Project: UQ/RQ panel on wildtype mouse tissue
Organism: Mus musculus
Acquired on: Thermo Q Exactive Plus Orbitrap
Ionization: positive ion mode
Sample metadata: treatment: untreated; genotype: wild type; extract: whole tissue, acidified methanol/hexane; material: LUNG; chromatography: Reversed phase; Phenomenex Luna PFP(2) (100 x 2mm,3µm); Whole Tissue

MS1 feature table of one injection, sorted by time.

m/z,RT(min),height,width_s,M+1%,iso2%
796.428,9.75,1.3e4,3,-,-
820.444,9.75,3.7e4,4,-,-
947.558,9.75,3.5e4,5,-,-
946.564,9.75,2.6e4,5,-,-
776.547,9.75,2.1e4,7,-,-
928.770,9.75,1.6e4,1,-,-
846.463,9.75,1.3e4,5,-,-
699.907,9.75,1.3e4,4,63,-
696.505,9.75,2.4e4,4,-,-
928.586,9.75,1.5e4,3,-,-
691.900,9.75,1.3e4,2,82,-
944.482,9.76,3.1e4,5,68,-
815.547,9.76,2.2e4,6,-,-
752.524,9.76,2.1e4,8,-,-
806.577,9.76,2.0e4,6,50,56
762.500,9.76,2.0e4,9,-,-
813.677,9.76,1.9e4,2,-,-
871.723,9.76,1.7e4,2,-,-
858.408,9.76,1.4e4,1,-,-
893.465,9.76,1.3e4,3,83,-
844.694,9.76,3.0e4,6,-,-
943.489,9.76,2.1e4,8,-,-
759.436,9.76,2.0e4,5,-,-
865.441,9.76,1.4e4,5,-,-
945.476,9.76,2.1e4,3,-,-
847.469,9.76,1.6e4,3,-,-
779.431,9.76,1.5e4,4,54,-
929.779,9.76,1.3e4,5,-,-
890.642,9.76,3.1e4,6,-,-
758.575,9.76,3.0e4,7,48,-
870.704,9.76,2.6e4,4,68,-
815.691,9.76,2.3e4,2,-,-
802.466,9.76,1.4e4,1,-,-
768.549,9.77,1.9e4,10,-,-
841.572,9.77,1.4e4,4,-,-
762.620,9.77,3.3e4,15,-,-
845.697,9.77,1.8e4,3,-,-
777.552,9.77,1.3e4,4,-,-
675.498,9.77,2.7e4,8,-,-
940.457,9.77,2.1e4,3,-,-
858.693,9.77,1.8e4,3,56,-
688.511,9.77,1.4e4,3,-,-
838.548,9.77,2.6e4,9,-,-
819.600,9.77,1.8e4,3,49,-
848.626,9.77,1.6e4,3,-,-
916.458,9.77,1.3e4,4,-,-
726.515,9.78,1.7e4,6,-,-
848.472,9.78,1.6e4,5,63,-
900.554,9.78,1.3e4,2,-,-
688.499,9.78,1.6e4,3,-,-
823.447,9.78,1.3e4,3,-,-
703.526,9.79,2.2e4,11,-,-
925.515,9.79,1.4e4,5,-,-
812.541,9.79,3.2e4,7,-,-
818.449,9.79,1.3e4,3,62,-
840.568,9.79,2.5e4,10,-,-
651.534,9.79,2.3e4,8,-,-
676.500,9.79,1.4e4,5,-,-
859.551,9.79,1.4e4,1,-,-
818.594,9.79,2.9e4,15,-,-
813.699,9.79,1.8e4,4,-,-
798.542,9.79,1.6e4,17,-,-
782.567,9.79,1.5e4,9,-,-
701.508,9.79,1.4e4,1,-,-
928.778,9.79,1.3e4,4,-,-
735.563,9.80,2.1e4,2,-,-
859.429,9.80,1.5e4,3,-,-
889.575,9.80,1.5e4,3,-,-
629.548,9.80,3.3e4,15,-,-
909.547,9.80,2.1e4,5,-,-
819.596,9.80,1.4e4,14,69,-
813.530,9.80,1.9e4,3,-,-
888.573,9.81,3.0e4,17,-,-
864.428,9.81,1.6e4,2,-,-
729.418,9.81,1.4e4,9,-,-
857.413,9.81,3.3e4,10,-,-
891.639,9.81,1.5e4,4,75,-
720.561,9.82,1.5e4,7,-,-
883.545,9.82,3.7e4,10,-,-
900.576,9.82,1.7e4,1,-,-
942.488,9.82,1.9e4,10,-,-
884.553,9.83,2.0e4,6,-,-
862.425,9.83,1.4e4,5,70,-
858.405,9.83,2.0e4,4,-,-
900.551,9.83,1.3e4,3,86,-
742.536,9.84,1.7e4,9,-,-
720.573,9.84,1.5e4,2,-,-
814.548,9.84,2.4e4,1,-,-
937.454,9.84,2.3e4,7,-,-
864.440,9.84,1.3e4,3,-,-
870.695,9.84,1.3e4,13,-,-
859.556,9.85,2.4e4,1,-,-
838.419,9.85,1.4e4,3,68,-
938.461,9.85,1.3e4,4,-,-
752.533,9.86,1.5e4,1,-,-
859.531,9.86,2.6e4,2,-,-
858.421,9.86,1.4e4,4,-,-
890.633,9.86,1.8e4,8,-,-
889.577,9.86,1.6e4,11,-,-
880.431,9.87,2.0e4,10,-,-
941.484,9.87,3.5e4,11,-,-
913.452,9.87,1.7e4,10,-,-
814.533,9.87,2.1e4,6,-,-
813.544,9.87,1.8e4,3,-,-
884.539,9.90,1.5e4,7,-,-
876.557,9.91,1.9e4,10,-,-
838.563,9.91,1.4e4,1,-,-
768.553,9.92,1.3e4,2,-,-
860.541,9.93,1.3e4,3,-,-
744.495,9.93,1.5e4,5,-,-
900.564,9.94,1.7e4,2,-,-
814.545,9.94,2.1e4,2,-,-
703.535,9.94,1.5e4,3,-,-
762.600,9.95,1.9e4,5,-,-
905.618,9.95,1.5e4,3,-,-
837.557,9.95,2.4e4,2,-,-
818.442,9.95,1.9e4,10,59,-
904.595,9.96,3.2e4,13,-,-
857.420,9.97,1.6e4,2,-,-
900.557,9.97,1.4e4,5,-,-
718.535,9.97,1.4e4,15,-,-
860.532,9.98,1.4e4,9,-,-
710.512,9.98,1.6e4,10,-,-
768.548,9.99,1.8e4,6,-,-
844.675,9.99,1.3e4,10,55,-
837.529,9.99,2.4e4,8,-,-
787.617,9.99,1.8e4,1,-,-
864.437,9.99,2.0e4,10,-,-
735.563,10.00,1.5e4,2,-,-
876.572,10.00,1.4e4,2,-,-
890.627,10.00,1.4e4,6,-,-
883.531,10.00,1.8e4,6,-,-
787.607,10.00,1.6e4,1,-,-
697.481,10.00,1.5e4,6,-,-
782.573,10.01,1.7e4,6,-,-
866.442,10.02,1.7e4,3,56,-
837.551,10.02,1.4e4,3,-,-
905.494,10.02,2.0e4,2,-,-
794.502,10.02,1.9e4,2,-,-
932.534,10.02,1.4e4,2,64,-
910.552,10.03,3.3e4,5,-,-
624.852,10.03,1.3e4,2,-,-
771.511,10.03,3.0e4,5,-,-
876.447,10.03,2.5e4,1,-,-
944.460,10.03,2.0e4,2,55,-
903.488,10.03,1.9e4,3,-,-
907.521,10.03,1.8e4,4,55,-
911.560,10.03,1.9e4,5,-,-
931.528,10.04,2.1e4,3,-,-
784.468,10.04,1.5e4,3,-,-
789.518,10.04,1.5e4,14,-,-
810.620,10.04,2.8e4,2,-,-
835.615,10.05,2.0e4,2,-,-
858.524,10.05,1.3e4,3,-,-
734.582,10.05,2.8e4,1,-,-
876.561,10.07,3.4e4,28,54,-
824.454,10.07,2.3e4,2,45,-
905.582,10.07,2.3e4,2,-,-
828.493,10.07,2.7e4,3,51,-
900.568,10.08,1.9e4,9,-,-
902.581,10.08,1.6e4,1,-,-
885.554,10.10,1.7e4,8,-,-
840.571,10.10,1.5e4,33,-,-
901.562,10.10,1.3e4,14,-,-
787.614,10.10,1.8e4,3,-,-
860.537,10.10,1.5e4,4,-,-
864.443,10.10,1.6e4,18,-,-
747.512,10.10,1.5e4,6,-,-
854.404,10.10,1.4e4,1,-,-
883.535,10.11,1.7e4,6,-,-
877.566,10.11,1.8e4,10,-,-
854.406,10.12,1.5e4,1,-,-
735.564,10.12,1.5e4,8,-,-
818.444,10.13,1.5e4,15,67,-
789.626,10.13,2.0e4,3,-,-
837.558,10.13,2.1e4,3,-,-
814.531,10.16,2.1e4,6,-,-
883.542,10.16,1.6e4,5,-,-
789.647,10.16,2.2e4,3,-,-
762.609,10.16,1.7e4,14,-,-
860.546,10.17,1.4e4,3,-,-
747.517,10.17,1.3e4,10,-,-
837.559,10.19,2.5e4,4,-,-
744.485,10.19,1.6e4,2,-,-
906.607,10.19,1.4e4,13,-,-
744.500,10.19,1.3e4,5,-,-
789.646,10.19,2.2e4,2,-,-
860.535,10.20,1.4e4,4,-,-
856.528,10.20,1.5e4,2,-,-
859.546,10.20,3.5e4,47,-,-
735.583,10.21,1.8e4,4,-,-
854.425,10.22,1.3e4,4,-,-
883.532,10.23,1.5e4,15,-,-
900.558,10.23,1.6e4,14,-,-
837.558,10.24,2.2e4,2,-,-
814.531,10.24,2.0e4,2,-,-
735.564,10.24,1.5e4,2,-,-
856.517,10.25,1.6e4,6,-,-
789.625,10.26,2.0e4,3,-,-
860.541,10.26,1.6e4,2,-,-
